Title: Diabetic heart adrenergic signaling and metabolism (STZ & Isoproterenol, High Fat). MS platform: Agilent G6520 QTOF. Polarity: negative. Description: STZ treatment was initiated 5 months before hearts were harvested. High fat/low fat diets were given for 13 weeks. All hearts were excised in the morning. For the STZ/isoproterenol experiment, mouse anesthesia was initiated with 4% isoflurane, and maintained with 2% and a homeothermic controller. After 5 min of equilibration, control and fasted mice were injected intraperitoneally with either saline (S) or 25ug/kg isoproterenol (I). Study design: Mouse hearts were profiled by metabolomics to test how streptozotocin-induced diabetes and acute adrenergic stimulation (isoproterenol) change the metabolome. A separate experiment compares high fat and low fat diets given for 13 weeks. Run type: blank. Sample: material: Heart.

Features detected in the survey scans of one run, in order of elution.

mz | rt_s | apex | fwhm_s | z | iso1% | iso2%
232.989 | 56 | 1.5e3 | 55 | - | - | -
211.068 | 90 | 1.6e3 | 31 | - | - | -
943.169 | 97 | 2.3e3 | 12 | 1 | 71 | 49
941.170 | 97 | 1.7e3 | 14 | 1 | 90 | -
599.504 | 97 | 1.6e3 | 6 | 1 | 34 | -
445.173 | 98 | 2.0e3 | 9 | - | - | -
233.032 | 99 | 1.4e3 | 29 | - | - | -
122.960 | 100 | 5.1e3 | 13 | - | - | -
388.115 | 100 | 2.0e3 | 13 | - | - | -
247.029 | 101 | 4.8e3 | 11 | 1 | 14 | -
345.074 | 101 | 4.6e3 | 10 | 1 | 25 | 43
274.038 | 101 | 3.2e3 | 14 | - | - | -
1058.515 | 101 | 2.3e3 | 10 | 1 | 67 | -
331.085 | 101 | 1.5e3 | 6 | - | - | -
325.008 | 102 | 3.2e3 | 11 | 1 | 19 | -
232.913 | 102 | 3.2e3 | 14 | - | - | -
329.078 | 102 | 1.5e3 | 10 | - | - | -
141.008 | 103 | 3.2e3 | 14 | - | - | -
188.929 | 103 | 3.0e3 | 12 | - | - | -
249.026 | 104 | 1.9e3 | 13 | - | - | -
116.957 | 104 | 1.9e3 | 19 | - | - | -
286.897 | 104 | 1.5e3 | 8 | - | - | -
965.967 | 105 | 1.9e3 | 12 | 1 | 29 | -
487.257 | 106 | 1.7e3 | 12 | - | - | -
211.071 | 107 | 2.3e3 | 5 | - | - | -
487.250 | 108 | 1.7e3 | 9 | - | - | -
195.800 | 108 | 1.5e3 | 17 | - | - | -
445.191 | 109 | 5.2e3 | 4 | - | - | -
197.797 | 109 | 2.0e3 | 15 | - | - | -
470.223 | 109 | 1.7e3 | 20 | - | - | -
453.183 | 110 | 3.5e3 | 10 | 1 | 25 | -
612.267 | 110 | 2.8e3 | 19 | 1 | 37 | -
395.152 | 110 | 2.5e3 | 15 | - | - | -
507.200 | 110 | 2.3e3 | 8 | - | - | -
455.199 | 111 | 5.4e3 | 23 | 1 | 32 | -
517.225 | 111 | 3.8e3 | 20 | - | - | -
483.217 | 112 | 3.3e3 | 9 | - | - | -
515.215 | 112 | 2.7e3 | 21 | - | - | -
516.264 | 112 | 2.2e3 | 6 | - | - | -
482.210 | 112 | 1.9e3 | 7 | - | - | -
479.279 | 113 | 6.4e3 | 19 | - | - | -
606.319 | 114 | 5.2e3 | 22 | 1 | 36 | -
954.546 | 114 | 4.4e3 | 19 | 1 | 54 | -
926.516 | 114 | 3.1e3 | 19 | 1 | 49 | -
490.269 | 114 | 1.9e3 | 16 | - | - | -
968.558 | 114 | 1.7e3 | 17 | 1 | 50 | -
471.226 | 114 | 1.6e3 | 18 | - | - | -
1071.604 | 114 | 1.6e3 | 19 | - | - | -
461.247 | 115 | 6.5e3 | 21 | - | - | -
460.238 | 115 | 6.5e3 | 21 | - | - | -
242.164 | 115 | 6.4e3 | 15 | 1 | 18 | -
568.336 | 115 | 5.4e3 | 19 | 1 | 34 | -
520.317 | 115 | 4.6e3 | 20 | - | - | -
157.114 | 115 | 4.6e3 | 16 | 1 | 15 | -
483.222 | 115 | 3.6e3 | 19 | - | - | -
415.285 | 115 | 3.5e3 | 18 | - | - | -
124.994 | 115 | 3.3e3 | 23 | - | - | -
492.223 | 115 | 2.7e3 | 10 | - | - | -
423.230 | 115 | 2.7e3 | 10 | 1 | 37 | -
541.304 | 115 | 2.6e3 | 4 | - | - | -
566.330 | 115 | 2.5e3 | 8 | - | - | -
484.234 | 115 | 2.3e3 | 20 | - | - | -
1097.618 | 115 | 2.3e3 | 22 | - | - | -
224.057 | 115 | 2.2e3 | 12 | - | - | -
485.241 | 115 | 1.8e3 | 19 | - | - | -
630.322 | 115 | 1.7e3 | 19 | - | - | -
1099.628 | 115 | 1.7e3 | 19 | 1 | 52 | -
626.320 | 116 | 4.0e3 | 23 | 1 | 37 | 78
1075.625 | 116 | 3.6e3 | 20 | 1 | 50 | 66
953.534 | 116 | 3.0e3 | 20 | - | - | -
516.276 | 116 | 2.7e3 | 8 | - | - | -
519.278 | 116 | 2.6e3 | 12 | - | - | -
943.551 | 116 | 2.4e3 | 19 | - | - | -
509.323 | 116 | 2.3e3 | 11 | - | - | -
1077.648 | 116 | 2.3e3 | 7 | 1 | 67 | -
976.531 | 116 | 2.3e3 | 20 | 1 | 59 | -
419.235 | 116 | 2.3e3 | 18 | - | - | -
492.284 | 116 | 2.3e3 | 9 | - | - | -
496.284 | 116 | 2.1e3 | 17 | - | - | -
543.295 | 116 | 2.1e3 | 19 | - | - | -
946.575 | 116 | 2.0e3 | 17 | 1 | 59 | -
950.517 | 116 | 1.9e3 | 19 | - | - | -
978.545 | 116 | 1.8e3 | 19 | - | - | -
902.520 | 116 | 1.6e3 | 18 | 1 | 59 | -
980.555 | 116 | 1.6e3 | 5 | - | - | -
413.271 | 116 | 1.5e3 | 18 | - | - | -
542.300 | 117 | 5.8e3 | 21 | - | - | -
952.532 | 117 | 5.2e3 | 19 | 1 | 55 | -
932.563 | 117 | 4.9e3 | 16 | 1 | 51 | 19
522.334 | 117 | 2.9e3 | 19 | - | - | -
488.256 | 117 | 2.2e3 | 26 | - | - | -
538.319 | 117 | 2.2e3 | 17 | - | - | -
561.307 | 117 | 2.1e3 | 17 | - | - | -
564.311 | 117 | 1.8e3 | 22 | - | - | -
546.288 | 117 | 1.5e3 | 20 | - | - | -
463.262 | 118 | 3.8e3 | 20 | - | - | -
462.252 | 118 | 3.3e3 | 21 | - | - | -
576.297 | 118 | 3.1e3 | 22 | 1 | 43 | -
966.548 | 118 | 2.1e3 | 20 | 1 | 60 | -
1026.598 | 119 | 4.8e3 | 24 | 1 | 89 | -
944.563 | 119 | 3.2e3 | 19 | 1 | 52 | -
489.212 | 119 | 2.0e3 | 4 | - | - | -
616.292 | 119 | 1.8e3 | 18 | - | - | -
581.936 | 119 | 1.7e3 | 21 | - | - | -
570.319 | 120 | 5.4e3 | 20 | 1 | 42 | -
1073.615 | 120 | 4.5e3 | 21 | 1 | 64 | -
942.549 | 120 | 4.3e3 | 19 | - | - | -
553.307 | 120 | 3.3e3 | 23 | - | - | -
423.233 | 120 | 3.1e3 | 22 | - | - | -
381.187 | 120 | 2.6e3 | 18 | - | - | -
219.163 | 120 | 1.7e3 | 19 | - | - | -
550.292 | 121 | 6.5e3 | 20 | 1 | 33 | -
1051.608 | 121 | 5.6e3 | 23 | 1 | 57 | 64
411.223 | 121 | 4.7e3 | 21 | - | - | -
600.302 | 121 | 2.5e3 | 24 | 1 | 46 | -
509.320 | 121 | 2.1e3 | 14 | - | - | -
108.989 | 121 | 2.0e3 | 23 | - | - | -
313.094 | 122 | 6.3e3 | 10 | - | - | -
614.279 | 122 | 2.9e3 | 17 | - | - | -
329.160 | 122 | 2.5e3 | 22 | - | - | -
421.216 | 122 | 2.3e3 | 13 | - | - | -
1076.621 | 122 | 2.1e3 | 23 | - | - | -
283.250 | 124 | 5.4e3 | 18 | - | - | -
265.096 | 124 | 2.1e3 | 7 | - | - | -
391.259 | 124 | 1.9e3 | 11 | - | - | -
445.345 | 124 | 1.6e3 | 14 | - | - | -
572.283 | 124 | 1.5e3 | 20 | - | - | -
220.135 | 125 | 2.9e3 | 15 | - | - | -
574.291 | 125 | 2.8e3 | 21 | - | - | -
566.327 | 125 | 2.3e3 | 10 | - | - | -
144.037 | 125 | 1.9e3 | 23 | - | - | -
594.319 | 125 | 1.6e3 | 15 | - | - | -
146.017 | 125 | 1.5e3 | 17 | - | - | -
235.158 | 126 | 5.1e3 | 16 | 1 | 24 | -
407.203 | 126 | 5.0e3 | 23 | - | - | -
478.275 | 126 | 2.7e3 | 24 | - | - | -
421.210 | 126 | 2.7e3 | 24 | - | - | -
207.065 | 126 | 2.4e3 | 15 | - | - | -
452.255 | 126 | 1.9e3 | 24 | - | - | -
113.039 | 126 | 1.9e3 | 11 | - | - | -
425.213 | 126 | 1.6e3 | 10 | - | - | -
185.034 | 126 | 1.5e3 | 12 | - | - | -
526.291 | 127 | 5.4e3 | 22 | - | - | -
996.978 | 127 | 4.1e3 | 19 | - | - | -
1028.596 | 127 | 2.1e3 | 23 | - | - | -
727.966 | 128 | 3.1e3 | 19 | - | - | -
224.054 | 128 | 2.4e3 | 20 | - | - | -
599.212 | 129 | 1.5e3 | 20 | - | - | -
297.033 | 130 | 5.6e3 | 8 | 1 | 26 | 18
233.142 | 130 | 4.9e3 | 5 | - | - | -
149.001 | 130 | 3.1e3 | 6 | - | - | -
91.016 | 130 | 2.5e3 | 9 | - | - | -
401.309 | 130 | 2.3e3 | 8 | - | - | -
315.065 | 130 | 2.1e3 | 11 | - | - | -
461.339 | 130 | 2.1e3 | 4 | - | - | -
298.034 | 130 | 1.9e3 | 8 | - | - | -
166.032 | 130 | 1.9e3 | 9 | - | - | -
1077.241 | 130 | 1.4e3 | 8 | 1 | 86 | 81
502.253 | 131 | 4.4e3 | 26 | - | - | -
1083.552 | 131 | 2.5e3 | 8 | 1 | 71 | 83
1109.560 | 131 | 2.1e3 | 12 | 1 | 42 | 80
1107.558 | 131 | 1.9e3 | 14 | 1 | 63 | -
217.020 | 132 | 6.4e3 | 12 | - | - | -
256.047 | 132 | 4.6e3 | 13 | - | - | -
612.239 | 132 | 4.5e3 | 13 | 1 | 36 | -
421.126 | 132 | 3.4e3 | 33 | - | - | -
646.195 | 132 | 3.4e3 | 11 | 1 | 22 | 87
509.333 | 132 | 3.0e3 | 7 | - | - | -
948.161 | 132 | 2.8e3 | 6 | 1 | 41 | -
641.545 | 132 | 1.8e3 | 19 | 1 | 46 | -
1167.508 | 132 | 1.8e3 | 11 | - | - | -
592.238 | 132 | 1.7e3 | 9 | - | - | -
1001.136 | 133 | 6.0e3 | 9 | 1 | 88 | 106
402.298 | 133 | 2.3e3 | 6 | 1 | 41 | -
987.192 | 134 | 1.5e3 | 8 | 1 | 69 | 61
587.298 | 135 | 4.7e3 | 10 | - | - | -
258.052 | 135 | 1.6e3 | 15 | - | - | -
1091.191 | 136 | 2.9e3 | 10 | 1 | 83 | 99
635.184 | 137 | 4.7e3 | 12 | - | - | -
681.506 | 137 | 4.1e3 | 11 | - | - | -
278.162 | 137 | 2.9e3 | 11 | - | - | -
753.528 | 137 | 2.2e3 | 11 | 1 | 54 | 53
1033.182 | 137 | 2.1e3 | 10 | 1 | 65 | 46
1171.213 | 137 | 1.9e3 | 10 | 1 | 40 | -
136.883 | 138 | 5.5e3 | 13 | - | - | -
243.050 | 138 | 4.7e3 | 14 | - | - | -
174.045 | 138 | 2.6e3 | 10 | - | - | -
751.541 | 138 | 2.4e3 | 11 | 1 | 66 | -
636.198 | 138 | 2.4e3 | 10 | - | - | -
293.045 | 138 | 2.0e3 | 9 | - | - | -
515.133 | 138 | 1.9e3 | 10 | - | - | -
682.499 | 138 | 1.5e3 | 11 | - | - | -
637.188 | 139 | 2.4e3 | 13 | - | - | -
135.886 | 139 | 2.2e3 | 11 | - | - | -
1031.187 | 139 | 1.8e3 | 9 | 1 | 81 | -
321.062 | 139 | 1.5e3 | 11 | - | - | -
709.915 | 140 | 4.7e3 | 21 | 1 | 18 | 36
991.918 | 140 | 1.9e3 | 17 | - | - | -
93.028 | 140 | 1.8e3 | 11 | - | - | -
1159.952 | 140 | 1.7e3 | 27 | 1 | 35 | -
519.091 | 141 | 2.6e3 | 7 | - | - | -
401.182 | 141 | 1.5e3 | 8 | - | - | -
516.279 | 142 | 5.1e3 | 6 | - | - | -
514.285 | 142 | 4.5e3 | 8 | - | - | -
331.252 | 142 | 4.5e3 | 6 | 1 | 22 | -
1023.585 | 142 | 1.9e3 | 11 | 1 | 51 | -
295.943 | 142 | 1.8e3 | 4 | - | - | -
465.108 | 143 | 1.7e3 | 10 | - | - | -
1057.631 | 143 | 1.6e3 | 13 | - | - | -
1039.620 | 143 | 1.5e3 | 12 | - | - | -
251.069 | 143 | 1.4e3 | 7 | - | - | -
952.533 | 144 | 5.6e3 | 8 | 1 | 54 | -
529.284 | 144 | 5.5e3 | 8 | - | - | -
391.268 | 144 | 4.0e3 | 5 | - | - | -
151.044 | 144 | 3.2e3 | 7 | - | - | -
1123.647 | 144 | 2.6e3 | 6 | 1 | 61 | -
968.560 | 144 | 2.4e3 | 9 | 1 | 47 | -
978.549 | 144 | 2.1e3 | 7 | - | - | -
484.239 | 144 | 1.9e3 | 7 | - | - | -
303.218 | 144 | 1.9e3 | 8 | - | - | -
406.143 | 144 | 1.5e3 | 52 | - | - | -
600.307 | 145 | 5.9e3 | 7 | 1 | 37 | -
954.548 | 145 | 5.8e3 | 10 | 1 | 48 | -
1080.652 | 145 | 4.6e3 | 9 | - | - | -
1125.664 | 145 | 3.5e3 | 6 | 1 | 57 | 44
242.067 | 145 | 3.1e3 | 8 | - | - | -
630.342 | 145 | 2.8e3 | 6 | - | - | -
980.562 | 145 | 2.8e3 | 7 | 1 | 51 | -
966.547 | 145 | 2.7e3 | 8 | 1 | 53 | -
488.259 | 145 | 2.1e3 | 9 | - | - | -
168.033 | 145 | 1.7e3 | 9 | - | - | -
982.577 | 145 | 1.6e3 | 10 | - | - | -
774.535 | 145 | 1.4e3 | 7 | - | - | -
550.293 | 146 | 6.5e3 | 9 | 1 | 38 | -
124.993 | 146 | 5.9e3 | 10 | - | - | -
478.276 | 146 | 5.4e3 | 10 | - | - | -
564.328 | 146 | 3.6e3 | 7 | 1 | 46 | -
970.578 | 146 | 3.5e3 | 10 | 1 | 52 | -
503.275 | 146 | 2.7e3 | 8 | - | - | -
449.248 | 146 | 2.7e3 | 8 | - | - | -
490.276 | 146 | 2.2e3 | 9 | - | - | -
976.590 | 146 | 2.2e3 | 11 | - | - | -
393.224 | 146 | 1.6e3 | 7 | - | - | -
1001.618 | 146 | 1.5e3 | 7 | 1 | 49 | -
999.604 | 146 | 1.4e3 | 6 | - | - | -
492.294 | 147 | 6.3e3 | 11 | - | - | -
608.367 | 147 | 5.6e3 | 8 | 1 | 43 | -
975.610 | 147 | 4.5e3 | 9 | - | - | -
1063.660 | 147 | 3.2e3 | 8 | 1 | 73 | 46
419.238 | 147 | 3.1e3 | 10 | - | - | -
750.536 | 147 | 2.9e3 | 8 | - | - | -
1047.622 | 147 | 2.8e3 | 7 | 1 | 63 | -
78.953 | 147 | 2.4e3 | 13 | - | - | -
587.343 | 147 | 1.7e3 | 5 | - | - | -
407.203 | 148 | 4.3e3 | 10 | - | - | -
674.364 | 148 | 4.1e3 | 8 | 1 | 30 | -
451.260 | 148 | 3.6e3 | 10 | - | - | -
596.361 | 148 | 3.5e3 | 7 | - | - | -
972.593 | 148 | 3.3e3 | 9 | 1 | 50 | -
598.347 | 148 | 3.2e3 | 5 | - | - | -
502.255 | 148 | 2.9e3 | 11 | - | - | -
778.565 | 148 | 2.5e3 | 8 | 1 | 52 | -
1003.634 | 148 | 2.5e3 | 9 | - | - | -
902.524 | 148 | 2.2e3 | 11 | 1 | 47 | -
1035.639 | 148 | 2.2e3 | 8 | 1 | 66 | 49
1061.661 | 148 | 2.0e3 | 8 | 1 | 59 | -
545.305 | 148 | 1.7e3 | 6 | - | - | -
1091.690 | 148 | 1.7e3 | 6 | 1 | 56 | -
109.970 | 148 | 1.6e3 | 11 | - | - | -
1021.607 | 148 | 1.4e3 | 7 | 1 | 63 | -
1081.654 | 149 | 5.8e3 | 13 | 1 | 50 | 46
452.259 | 149 | 4.1e3 | 10 | 1 | 29 | -
974.608 | 149 | 3.8e3 | 9 | - | - | -
466.291 | 149 | 3.6e3 | 13 | - | - | -
890.537 | 149 | 2.4e3 | 9 | - | - | -
636.337 | 149 | 2.3e3 | 4 | - | - | -
916.553 | 149 | 2.0e3 | 12 | 1 | 57 | -
610.378 | 150 | 3.6e3 | 8 | 1 | 39 | -
571.327 | 150 | 3.5e3 | 12 | - | - | -
395.231 | 150 | 2.6e3 | 7 | - | - | -
381.187 | 150 | 2.5e3 | 9 | - | - | -
122.028 | 150 | 2.1e3 | 17 | - | - | -
702.395 | 150 | 2.1e3 | 9 | - | - | -
614.303 | 150 | 1.8e3 | 9 | - | - | -
618.317 | 151 | 4.7e3 | 10 | 1 | 33 | -
516.290 | 151 | 3.6e3 | 9 | - | - | -
431.199 | 153 | 6.1e3 | 11 | 1 | 22 | -
425.212 | 153 | 3.1e3 | 7 | - | - | -
493.192 | 154 | 2.8e3 | 10 | - | - | -
588.239 | 154 | 2.5e3 | 15 | - | - | -
445.214 | 154 | 1.7e3 | 8 | - | - | -
467.176 | 155 | 3.1e3 | 13 | - | - | -
256.047 | 155 | 2.5e3 | 18 | - | - | -
622.412 | 155 | 2.4e3 | 8 | - | - | -
616.278 | 155 | 2.1e3 | 7 | - | - | -
631.452 | 155 | 2.0e3 | 5 | - | - | -
624.395 | 155 | 1.8e3 | 8 | 1 | 37 | -
303.000 | 155 | 1.6e3 | 14 | - | - | -
441.114 | 156 | 5.5e3 | 14 | - | - | -
681.447 | 156 | 4.6e3 | 9 | 1 | 46 | 49
657.470 | 156 | 2.7e3 | 10 | 1 | 46 | -
201.024 | 156 | 2.1e3 | 15 | - | - | -
854.520 | 156 | 2.0e3 | 13 | 1 | 57 | -
293.046 | 156 | 1.9e3 | 14 | - | - | -
335.102 | 156 | 1.5e3 | 15 | - | - | -
351.097 | 157 | 2.0e3 | 7 | - | - | -
335.099 | 157 | 1.6e3 | 15 | - | - | -
223.014 | 157 | 1.6e3 | 44 | - | - | -
113.043 | 158 | 2.9e3 | 24 | - | - | -
820.516 | 158 | 2.3e3 | 16 | 1 | 48 | -
448.913 | 158 | 2.3e3 | 5 | - | - | -
710.449 | 158 | 1.9e3 | 11 | - | - | -
445.208 | 158 | 1.6e3 | 16 | - | - | -
735.439 | 159 | 6.3e3 | 12 | 1 | 51 | -
142.058 | 159 | 3.9e3 | 14 | - | - | -
612.409 | 159 | 2.0e3 | 7 | - | - | -
199.027 | 160 | 4.2e3 | 15 | - | - | -
186.045 | 160 | 3.3e3 | 13 | - | - | -
283.026 | 160 | 2.2e3 | 16 | - | - | -
245.062 | 160 | 2.0e3 | 22 | - | - | -
282.026 | 160 | 1.7e3 | 13 | - | - | -
772.520 | 161 | 3.6e3 | 12 | 1 | 57 | -
185.033 | 161 | 1.9e3 | 20 | - | - | -
757.511 | 161 | 1.6e3 | 14 | - | - | -
761.443 | 161 | 1.5e3 | 11 | - | - | -
111.012 | 162 | 3.3e3 | 36 | - | - | -
695.460 | 162 | 2.8e3 | 12 | 1 | 39 | 43
758.508 | 162 | 2.2e3 | 13 | - | - | -
759.490 | 162 | 2.1e3 | 10 | - | - | -
848.523 | 162 | 1.9e3 | 15 | 1 | 48 | -
172.949 | 163 | 2.0e3 | 61 | - | - | -
574.397 | 163 | 1.7e3 | 8 | - | - | -
719.505 | 164 | 2.6e3 | 28 | 1 | 61 | -
713.450 | 165 | 6.0e3 | 20 | 1 | 41 | 13
737.450 | 165 | 4.6e3 | 12 | 1 | 49 | -
859.535 | 165 | 3.7e3 | 21 | - | - | -
721.482 | 165 | 2.7e3 | 14 | 1 | 43 | 40
882.548 | 166 | 4.5e3 | 18 | 1 | 50 | 30
468.952 | 166 | 1.6e3 | 5 | - | - | -
860.525 | 167 | 2.4e3 | 17 | 1 | 39 | -
461.344 | 167 | 1.6e3 | 10 | - | - | -
632.439 | 167 | 1.6e3 | 13 | - | - | -
600.411 | 167 | 1.6e3 | 13 | - | - | -
430.955 | 168 | 1.6e3 | 19 | - | - | -
798.531 | 168 | 1.6e3 | 18 | 1 | 47 | -
418.956 | 169 | 4.2e3 | 7 | - | - | -
916.525 | 169 | 2.9e3 | 5 | 1 | 49 | -
505.189 | 169 | 1.8e3 | 5 | - | - | -
1095.723 | 170 | 2.7e3 | 6 | 1 | 71 | 33
796.514 | 170 | 2.5e3 | 30 | 1 | 58 | -
380.961 | 170 | 1.5e3 | 15 | - | - | -
528.286 | 171 | 5.2e3 | 11 | - | - | -
321.195 | 171 | 4.2e3 | 7 | - | - | -
351.205 | 171 | 3.6e3 | 6 | - | - | -
582.217 | 171 | 2.6e3 | 11 | 1 | 46 | 73
327.217 | 171 | 2.3e3 | 10 | - | - | -
395.231 | 172 | 2.9e3 | 9 | - | - | -
168.980 | 172 | 2.8e3 | 8 | - | - | -
647.427 | 172 | 1.5e3 | 16 | - | - | -
307.181 | 173 | 5.3e3 | 8 | 1 | 23 | -
558.218 | 173 | 5.1e3 | 9 | - | - | -
337.189 | 173 | 4.7e3 | 7 | 1 | 25 | -
303.219 | 173 | 4.6e3 | 10 | 1 | 22 | -
381.216 | 173 | 3.5e3 | 7 | 1 | 23 | -
439.254 | 173 | 2.2e3 | 6 | - | - | -
460.260 | 173 | 1.9e3 | 9 | - | - | -
767.439 | 173 | 1.8e3 | 39 | 1 | 45 | 75
995.574 | 173 | 1.5e3 | 12 | - | - | -
367.199 | 174 | 4.2e3 | 7 | 1 | 17 | -
323.175 | 174 | 3.7e3 | 7 | 1 | 27 | -
382.939 | 174 | 3.0e3 | 6 | - | - | -
560.219 | 174 | 2.4e3 | 9 | 1 | 30 | -
529.287 | 174 | 2.0e3 | 14 | - | - | -
439.259 | 174 | 2.0e3 | 7 | - | - | -
469.262 | 174 | 1.9e3 | 7 | - | - | -
384.937 | 174 | 1.8e3 | 6 | - | - | -
610.397 | 174 | 1.6e3 | 19 | 1 | 45 | -
253.071 | 175 | 5.5e3 | 6 | - | - | -
499.253 | 175 | 3.1e3 | 7 | - | - | -
977.530 | 175 | 3.0e3 | 9 | 1 | 54 | -
522.247 | 175 | 2.9e3 | 16 | 1 | 36 | -
1174.775 | 175 | 2.5e3 | 9 | 1 | 77 | -
411.225 | 175 | 2.4e3 | 8 | - | - | -
455.253 | 175 | 1.9e3 | 7 | - | - | -
1001.536 | 175 | 1.9e3 | 7 | 1 | 58 | -
981.557 | 175 | 1.6e3 | 9 | 1 | 49 | -
536.224 | 176 | 6.5e3 | 13 | 1 | 30 | -
1150.776 | 176 | 4.0e3 | 11 | 1 | 70 | -
673.497 | 176 | 3.1e3 | 12 | - | - | -
979.543 | 176 | 2.2e3 | 10 | - | - | -
353.186 | 177 | 5.1e3 | 7 | - | - | -
1154.803 | 177 | 3.6e3 | 11 | 1 | 62 | 23
1176.789 | 177 | 3.6e3 | 12 | 1 | 70 | -
397.209 | 177 | 3.6e3 | 8 | - | - | -
360.087 | 177 | 2.6e3 | 8 | - | - | -
953.530 | 177 | 2.5e3 | 8 | 1 | 61 | -
955.545 | 177 | 2.5e3 | 11 | - | - | -
441.235 | 177 | 2.4e3 | 6 | - | - | -
971.577 | 177 | 1.8e3 | 12 | 1 | 57 | -
485.261 | 177 | 1.7e3 | 8 | - | - | -
